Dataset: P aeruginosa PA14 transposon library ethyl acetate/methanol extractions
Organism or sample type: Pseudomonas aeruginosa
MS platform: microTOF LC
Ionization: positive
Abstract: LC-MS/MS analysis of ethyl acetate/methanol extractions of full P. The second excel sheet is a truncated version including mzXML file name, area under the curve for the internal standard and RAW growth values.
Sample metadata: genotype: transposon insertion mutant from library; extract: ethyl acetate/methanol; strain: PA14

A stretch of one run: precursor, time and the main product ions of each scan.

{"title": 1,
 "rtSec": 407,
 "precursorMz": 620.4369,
 "moz": [83.088, 103.094, 133.087, 166.090, 177.110, 178.113, 186.947, 196.943, 232.100, 240.956, 241.962, 242.960, 287.133, 292.700, 303.129, 305.175, 309.264, 333.189, 334.195, 343.345, 358.437, 409.150, 421.257, 457.312, 473.316, 487.342, 500.359, 515.384, 529.398, 533.572, 537.392, 563.380, 577.334, 579.329, 580.329, 617.402],
 "intensity": [33, 38, 37, 38, 83, 35, 59, 29, 26, 82, 72, 97, 27, 35, 41, 33, 27, 90, 74, 35, 38, 81, 35, 35, 26, 32, 29, 28, 27, 32, 44, 27, 80, 100, 29, 38]}

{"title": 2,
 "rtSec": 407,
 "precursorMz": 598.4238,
 "moz": [144.069, 177.139, 205.761, 272.152, 283.161, 305.141, 312.185, 323.090, 327.113, 336.295, 376.322, 377.217, 413.384, 421.236, 439.336, 456.331, 467.262, 479.242, 500.344, 525.285, 537.381, 594.971, 596.293],
 "intensity": [31, 30, 22, 40, 37, 39, 23, 40, 33, 22, 25, 23, 24, 33, 22, 31, 32, 22, 32, 34, 26, 20, 100]}

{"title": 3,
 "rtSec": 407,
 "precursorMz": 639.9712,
 "moz": [73.068, 143.015, 166.098, 177.114, 184.100, 260.169, 265.168, 267.175, 289.156, 309.197, 311.195, 333.193, 337.102, 364.265, 377.201, 421.262, 439.202, 443.286, 455.318, 496.005, 499.333, 525.271, 537.392, 579.331, 583.466, 606.381],
 "intensity": [51, 79, 83, 98, 62, 68, 40, 40, 47, 53, 100, 68, 45, 43, 47, 45, 47, 51, 32, 83, 62, 62, 49, 57, 45, 70]}

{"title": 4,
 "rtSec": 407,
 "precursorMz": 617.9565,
 "moz": [89.065, 133.085, 166.090, 177.114, 179.135, 221.133, 232.119, 240.958, 249.123, 249.767, 285.256, 285.687, 291.197, 303.148, 341.329, 343.322, 347.028, 350.910, 375.197, 377.237, 379.283, 384.127, 392.189, 409.138, 411.158, 421.236, 445.288, 455.202, 508.284, 513.417, 527.347, 570.319, 577.336, 578.339, 604.922, 613.326],
 "intensity": [28, 49, 49, 70, 24, 28, 36, 68, 22, 36, 29, 27, 31, 30, 28, 31, 38, 22, 32, 25, 25, 36, 27, 100, 32, 48, 25, 38, 24, 27, 23, 27, 53, 56, 45, 23]}

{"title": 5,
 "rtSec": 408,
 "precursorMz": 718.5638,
 "moz": [83.088, 95.088, 111.087, 121.111, 136.126, 151.147, 164.018, 173.025, 175.131, 220.205, 239.235, 257.247, 280.262, 282.274, 283.276, 286.172, 308.278, 313.271, 322.289, 331.126, 339.271, 383.340, 391.293, 426.906, 439.209, 462.315, 465.390, 495.254, 551.334, 575.491, 576.490, 577.512, 578.517, 579.540, 607.386, 642.421],
 "intensity": [6, 13, 5, 4, 4, 6, 4, 5, 6, 7, 5, 6, 7, 7, 6, 5, 5, 9, 4, 4, 5, 5, 5, 4, 4, 6, 6, 17, 6, 8, 8, 100, 38, 4, 4, 9]}

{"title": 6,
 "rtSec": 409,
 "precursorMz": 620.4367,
 "moz": [87.043, 89.060, 113.131, 133.083, 144.079, 152.970, 166.090, 186.947, 188.099, 200.113, 240.958, 289.156, 334.183, 375.207, 377.212, 378.210, 399.761, 403.991, 405.273, 409.144, 419.211, 421.249, 437.214, 445.288, 469.372, 500.380, 514.284, 519.734, 557.404, 576.451, 577.328, 579.331, 581.327, 614.322, 617.339, 618.475],
 "intensity": [34, 100, 39, 51, 34, 43, 50, 28, 54, 50, 63, 29, 30, 35, 37, 29, 37, 35, 27, 67, 29, 40, 29, 39, 28, 28, 39, 32, 39, 35, 62, 28, 29, 35, 48, 39]}

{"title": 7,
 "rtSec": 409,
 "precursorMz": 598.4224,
 "moz": [89.059, 122.067, 133.087, 144.085, 155.082, 177.115, 199.093, 216.138, 221.131, 259.111, 265.168, 287.154, 289.156, 298.222, 309.185, 331.193, 333.182, 334.183, 350.373, 375.197, 376.210, 377.212, 411.184, 421.223, 436.228, 441.249, 455.338, 469.331, 499.546, 526.308, 567.296, 569.311, 581.389, 595.376, 596.291],
 "intensity": [30, 33, 31, 27, 17, 67, 31, 17, 21, 16, 23, 33, 15, 24, 21, 34, 19, 18, 26, 19, 21, 34, 19, 16, 33, 24, 16, 15, 25, 25, 19, 36, 16, 13, 100]}

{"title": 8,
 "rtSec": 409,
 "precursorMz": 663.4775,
 "moz": [166.090, 188.099, 251.046, 252.039, 276.931, 306.189, 308.121, 327.081, 363.172, 383.141, 384.132, 419.237, 439.198, 440.201, 495.261, 496.268, 497.278, 500.915, 508.188, 531.218, 549.831, 551.323, 552.324, 554.339, 607.389, 608.382, 609.389],
 "intensity": [3, 3, 4, 3, 3, 4, 4, 8, 5, 39, 3, 5, 39, 13, 100, 31, 6, 4, 3, 3, 4, 71, 21, 5, 42, 17, 3]}

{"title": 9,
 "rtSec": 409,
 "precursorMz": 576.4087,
 "moz": [89.059, 100.024, 116.017, 166.090, 203.109, 219.157, 235.100, 236.040, 240.961, 260.179, 291.112, 299.048, 309.197, 347.195, 361.121, 363.171, 375.185, 377.200, 421.297, 422.244, 460.097, 465.266, 484.424, 543.263, 544.285, 569.326, 574.515],
 "intensity": [52, 46, 65, 56, 40, 52, 50, 38, 40, 40, 58, 100, 37, 42, 58, 52, 48, 81, 31, 38, 65, 38, 58, 56, 40, 79, 38]}

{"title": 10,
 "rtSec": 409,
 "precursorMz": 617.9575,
 "moz": [83.087, 106.046, 112.049, 133.087, 166.090, 198.090, 210.118, 221.133, 240.964, 242.954, 249.244, 289.167, 291.164, 331.177, 377.213, 399.264, 409.139, 421.236, 422.257, 441.329, 450.279, 457.326, 480.387, 487.299, 569.326, 571.427, 577.327, 599.323],
 "intensity": [18, 31, 31, 41, 100, 25, 37, 22, 33, 31, 33, 19, 22, 21, 44, 24, 22, 18, 22, 22, 18, 19, 23, 20, 22, 19, 44, 18]}

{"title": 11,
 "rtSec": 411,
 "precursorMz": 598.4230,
 "moz": [71.082, 89.059, 166.082, 176.076, 253.295, 289.145, 331.176, 334.194, 375.184, 377.199, 393.212, 414.240, 421.243, 472.317, 479.241, 485.358, 487.706, 501.356, 513.402, 523.008, 523.270, 527.381, 537.406, 543.377, 557.449, 562.910, 569.310, 596.281],
 "intensity": [85, 70, 98, 55, 60, 55, 78, 58, 53, 60, 53, 63, 50, 90, 70, 63, 88, 53, 53, 68, 48, 48, 48, 63, 58, 88, 60, 100]}

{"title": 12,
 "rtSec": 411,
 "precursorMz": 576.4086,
 "moz": [89.059, 116.017, 143.011, 144.076, 177.110, 188.099, 215.089, 230.084, 240.961, 265.178, 303.129, 319.742, 363.267, 376.197, 377.213, 409.144, 419.218, 445.193, 459.249, 463.246, 466.256, 471.321, 485.344, 499.360, 514.414, 514.848, 569.319, 573.874, 574.111, 574.562],
 "intensity": [44, 31, 34, 66, 100, 51, 42, 34, 35, 31, 30, 39, 35, 37, 21, 49, 34, 27, 34, 56, 32, 30, 55, 55, 28, 34, 61, 24, 42, 27]}

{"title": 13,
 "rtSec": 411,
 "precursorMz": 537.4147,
 "moz": [263.727, 311.892, 329.249, 347.349, 369.203, 370.195, 383.377, 478.795, 520.518],
 "intensity": [44, 52, 63, 56, 92, 75, 100, 42, 40]}

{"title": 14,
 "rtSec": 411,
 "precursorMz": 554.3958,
 "moz": [107.066, 211.126, 312.252, 332.228, 429.280, 489.143, 494.557, 529.353, 542.961, 545.087, 545.608, 550.607, 551.355],
 "intensity": [83, 59, 100, 71, 49, 54, 78, 54, 81, 66, 73, 61, 76]}

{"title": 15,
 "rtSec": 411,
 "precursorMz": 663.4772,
 "moz": [144.077, 307.014, 307.110, 327.077, 328.079, 333.992, 363.177, 383.139, 384.142, 439.200, 440.198, 495.259, 496.267, 497.278, 551.323, 552.326, 553.333, 607.388, 608.390, 663.469],
 "intensity": [3, 3, 3, 12, 4, 3, 5, 33, 8, 63, 13, 100, 20, 10, 82, 25, 3, 34, 12, 4]}

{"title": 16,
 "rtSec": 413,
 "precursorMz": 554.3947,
 "moz": [89.059, 113.131, 130.154, 133.086, 158.089, 200.068, 221.133, 236.088, 241.040, 244.168, 270.184, 272.189, 300.195, 374.136, 375.189, 377.200, 406.878, 421.241, 447.240, 465.279, 479.291, 517.773, 521.231, 534.469, 535.487, 551.436, 552.262, 552.449, 552.643],
 "intensity": [87, 58, 71, 82, 84, 82, 68, 79, 58, 68, 58, 68, 55, 58, 100, 61, 53, 42, 89, 68, 61, 74, 63, 97, 50, 39, 61, 55, 95]}

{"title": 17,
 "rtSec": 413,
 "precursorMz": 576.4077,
 "moz": [89.005, 116.017, 186.956, 188.099, 201.115, 242.954, 289.155, 299.092, 307.249, 329.179, 330.163, 331.241, 372.867, 410.176, 447.146, 463.054, 482.246, 535.291, 545.266, 574.425],
 "intensity": [68, 79, 71, 82, 79, 61, 97, 50, 55, 50, 76, 76, 50, 53, 58, 53, 76, 100, 66, 42]}

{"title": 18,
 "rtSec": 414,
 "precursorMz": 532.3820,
 "moz": [89.005, 133.086, 143.017, 144.077, 215.090, 243.133, 261.125, 303.151, 334.183, 391.192, 427.314, 483.521, 529.412, 530.381],
 "intensity": [27, 32, 100, 30, 18, 43, 18, 17, 18, 19, 18, 31, 32, 16]}

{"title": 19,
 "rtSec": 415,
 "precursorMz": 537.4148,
 "moz": [89.005, 95.052, 144.024, 199.853, 212.101, 228.243, 306.213, 403.302, 408.104, 420.311, 495.299, 513.652, 533.879, 534.369],
 "intensity": [87, 52, 54, 83, 59, 78, 59, 43, 50, 41, 100, 57, 61, 41]}

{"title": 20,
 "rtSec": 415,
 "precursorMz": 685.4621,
 "moz": [192.152, 197.132, 223.073, 286.185, 317.140, 319.038, 332.056, 352.078, 355.308, 385.117, 399.114, 438.751, 440.221, 441.225, 495.270, 496.278, 497.330, 511.430, 529.358, 552.325, 579.504, 608.414, 639.408, 641.586, 643.275, 644.296, 646.325, 664.484],
 "intensity": [44, 58, 56, 40, 48, 48, 48, 42, 44, 52, 81, 40, 58, 60, 58, 50, 77, 65, 94, 73, 52, 50, 52, 40, 94, 100, 44, 31]}

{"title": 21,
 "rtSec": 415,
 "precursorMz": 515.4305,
 "moz": [73.025, 89.007, 105.019, 133.043, 143.018, 145.013, 169.012, 172.108, 221.106, 260.167, 284.118, 302.222, 313.247, 314.206, 327.127, 379.198, 472.363, 512.411],
 "intensity": [11, 50, 8, 10, 100, 9, 9, 14, 10, 6, 7, 7, 8, 8, 8, 8, 11, 6]}

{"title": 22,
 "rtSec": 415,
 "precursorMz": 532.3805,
 "moz": [133.065, 143.014, 146.089, 149.133, 162.034, 188.074, 217.087, 221.135, 223.177, 303.143, 334.193, 339.285, 357.233, 361.174, 379.322, 401.244, 437.217, 471.975, 473.264, 512.396, 529.403],
 "intensity": [72, 100, 69, 41, 38, 43, 57, 43, 57, 36, 31, 33, 43, 31, 40, 41, 47, 47, 38, 38, 33]}

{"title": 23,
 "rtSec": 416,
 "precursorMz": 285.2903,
 "moz": [120.090, 147.066, 158.066, 160.036, 161.045, 172.092, 174.055, 175.064, 176.074, 186.056, 187.053, 188.071, 202.082, 214.092, 243.175, 282.220],
 "intensity": [16, 27, 18, 23, 22, 22, 29, 38, 21, 100, 13, 32, 19, 18, 25, 15]}

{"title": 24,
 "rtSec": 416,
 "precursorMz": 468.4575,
 "moz": [81.077, 85.069, 102.091, 123.119, 124.126, 172.117, 203.147, 213.123, 288.194, 304.264, 311.303, 312.307, 328.322, 368.356, 369.363, 370.359, 413.400, 425.265, 427.331, 429.314, 466.439],
 "intensity": [11, 9, 11, 12, 9, 6, 6, 7, 6, 7, 64, 14, 30, 100, 24, 5, 6, 9, 10, 6, 7]}

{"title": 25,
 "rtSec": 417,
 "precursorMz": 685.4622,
 "moz": [493.147, 496.269, 497.294, 531.195, 568.906, 627.172, 643.297, 644.296, 645.310, 683.234],
 "intensity": [3, 7, 3, 3, 3, 3, 100, 26, 7, 9]}

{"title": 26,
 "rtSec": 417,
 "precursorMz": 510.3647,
 "moz": [178.115, 185.132, 271.236, 324.333, 347.187, 357.319, 419.816, 463.238, 507.394, 508.726],
 "intensity": [62, 59, 78, 75, 69, 78, 72, 62, 78, 100]}

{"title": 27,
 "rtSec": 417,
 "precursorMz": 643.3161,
 "moz": [219.216, 245.217, 288.206, 309.122, 311.311, 312.313, 375.152, 376.412, 509.157, 510.251, 597.458],
 "intensity": [100, 84, 77, 64, 87, 81, 77, 64, 71, 71, 100]}

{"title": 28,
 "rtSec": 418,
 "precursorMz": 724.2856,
 "moz": [187.150, 359.042, 381.064, 383.154, 415.120, 493.173, 495.259, 497.280, 529.712, 551.336, 627.175, 667.210, 668.206, 669.203, 683.241, 684.234, 685.242, 685.438, 686.246, 686.446, 687.438, 722.369],
 "intensity": [3, 5, 4, 6, 4, 6, 6, 3, 3, 5, 5, 10, 4, 4, 64, 23, 21, 100, 6, 27, 3, 4]}

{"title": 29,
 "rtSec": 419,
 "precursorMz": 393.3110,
 "moz": [121.028, 137.095, 149.024, 149.128, 150.029],
 "intensity": [11, 6, 100, 6, 4]}

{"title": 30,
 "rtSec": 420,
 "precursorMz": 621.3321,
 "moz": [157.114, 159.086, 172.033, 193.046, 197.137, 201.135, 213.170, 215.147, 223.054, 224.056, 241.067, 249.105, 271.208, 272.212, 279.121, 280.104, 295.062, 297.120, 298.136, 324.182, 336.181, 362.797, 363.295, 397.070, 433.162, 453.125, 455.131, 509.187, 509.813, 510.202, 557.378, 565.243, 577.343, 579.320, 618.480, 619.436],
 "intensity": [12, 11, 12, 8, 9, 10, 8, 32, 53, 27, 8, 13, 44, 9, 48, 8, 10, 12, 7, 8, 28, 10, 12, 15, 10, 38, 9, 100, 8, 13, 9, 8, 10, 8, 8, 8]}

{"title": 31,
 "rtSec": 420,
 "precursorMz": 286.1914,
 "moz": [107.087, 146.056, 147.072, 159.070, 162.017, 174.054, 175.064, 176.070, 177.069, 184.080, 186.057, 186.191, 187.067, 188.072, 200.066, 201.079, 202.094, 213.114, 214.074, 258.180, 261.292, 284.161, 284.339],
 "intensity": [10, 16, 16, 24, 8, 25, 39, 14, 10, 17, 100, 13, 13, 30, 10, 29, 7, 8, 6, 7, 10, 10, 8]}

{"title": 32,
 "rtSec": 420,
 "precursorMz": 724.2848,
 "moz": [197.132, 266.261, 333.028, 334.244, 335.028, 359.045, 361.046, 377.056, 399.081, 415.116, 418.118, 433.122, 439.199, 495.272, 531.149, 549.223, 551.332, 571.106, 579.351, 607.396, 627.164, 628.171, 645.548, 654.176, 667.201, 668.198, 669.198, 683.232, 684.236, 685.231, 685.432, 686.234, 686.443, 687.208, 721.526],
 "intensity": [4, 3, 5, 3, 5, 5, 3, 3, 4, 11, 3, 5, 4, 3, 3, 3, 4, 4, 3, 5, 6, 3, 4, 4, 5, 8, 9, 100, 50, 51, 47, 9, 11, 4, 3]}

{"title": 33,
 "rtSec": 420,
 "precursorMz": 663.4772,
 "moz": [186.069, 223.063, 225.067, 251.050, 260.186, 270.197, 271.204, 271.970, 274.166, 276.160, 277.209, 286.168, 311.253, 327.086, 335.182, 363.190, 383.133, 439.205, 440.211, 453.136, 495.267, 496.265, 497.283, 509.188, 551.332, 552.322, 553.331, 576.378, 589.954, 607.377, 608.396, 621.341, 635.417, 661.471],
 "intensity": [11, 7, 8, 8, 9, 11, 10, 7, 7, 10, 10, 8, 8, 18, 9, 8, 19, 35, 11, 12, 100, 24, 9, 33, 47, 11, 5, 9, 9, 23, 11, 7, 7, 10]}

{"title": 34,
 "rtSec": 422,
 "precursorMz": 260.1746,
 "moz": [116.045, 130.068, 146.058, 159.070, 160.068, 175.065, 176.076, 186.081, 188.071, 242.161],
 "intensity": [7, 9, 12, 11, 12, 100, 14, 15, 20, 8]}

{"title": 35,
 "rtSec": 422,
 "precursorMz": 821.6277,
 "moz": [109.101, 178.114, 189.107, 286.174, 288.199, 304.209, 305.165, 305.255, 317.128, 488.837, 537.395, 675.441, 710.830, 819.021],
 "intensity": [56, 43, 69, 41, 44, 44, 63, 61, 43, 48, 100, 44, 35, 50]}

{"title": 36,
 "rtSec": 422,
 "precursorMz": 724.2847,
 "moz": [143.093, 213.086, 245.176, 307.106, 333.044, 359.055, 360.046, 382.071, 383.130, 383.330, 385.329, 397.117, 399.080, 404.839, 415.119, 416.113, 417.128, 421.016, 439.207, 495.263, 537.395, 547.102, 551.332, 578.528, 579.541, 607.397, 627.158, 667.209, 670.191, 683.237, 684.226, 685.217, 685.437, 686.434, 687.228, 687.447],
 "intensity": [10, 8, 7, 6, 11, 21, 7, 6, 7, 6, 8, 8, 12, 10, 8, 12, 7, 7, 7, 7, 8, 6, 14, 10, 7, 8, 14, 12, 6, 100, 26, 52, 75, 41, 7, 8]}

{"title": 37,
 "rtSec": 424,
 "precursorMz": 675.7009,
 "moz": [95.088, 97.103, 128.107, 149.134, 153.129, 177.164, 184.171, 212.202, 240.238, 268.267, 303.307, 304.312, 321.319, 322.322, 338.344, 339.346],
 "intensity": [4, 3, 3, 4, 3, 4, 4, 5, 5, 4, 18, 4, 33, 7, 100, 22]}

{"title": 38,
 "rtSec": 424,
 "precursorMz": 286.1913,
 "moz": [119.080, 144.048, 146.059, 147.061, 158.059, 159.065, 172.075, 172.176, 174.050, 175.064, 177.129, 183.065, 184.073, 185.080, 186.058, 187.065, 188.074, 189.073, 198.098, 200.074, 201.081, 202.098, 228.099, 242.152, 243.096, 258.129, 270.177],
 "intensity": [8, 9, 5, 10, 8, 20, 34, 5, 6, 83, 6, 8, 6, 6, 100, 22, 47, 15, 8, 11, 6, 5, 6, 6, 5, 8, 9]}

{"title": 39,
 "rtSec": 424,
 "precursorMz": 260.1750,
 "moz": [104.048, 146.062, 159.070, 162.059, 175.062, 176.061, 187.088, 188.074, 189.075, 196.069, 204.111, 258.150],
 "intensity": [31, 35, 28, 24, 100, 29, 24, 44, 20, 25, 19, 22]}

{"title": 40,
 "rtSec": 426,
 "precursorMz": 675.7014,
 "moz": [83.089, 95.088, 97.103, 135.115, 149.134, 212.203, 254.250, 268.266, 282.281, 303.305, 304.311, 321.312, 322.316, 338.342, 339.347, 340.354],
 "intensity": [3, 6, 4, 7, 4, 4, 5, 3, 4, 23, 5, 30, 8, 100, 14, 4]}
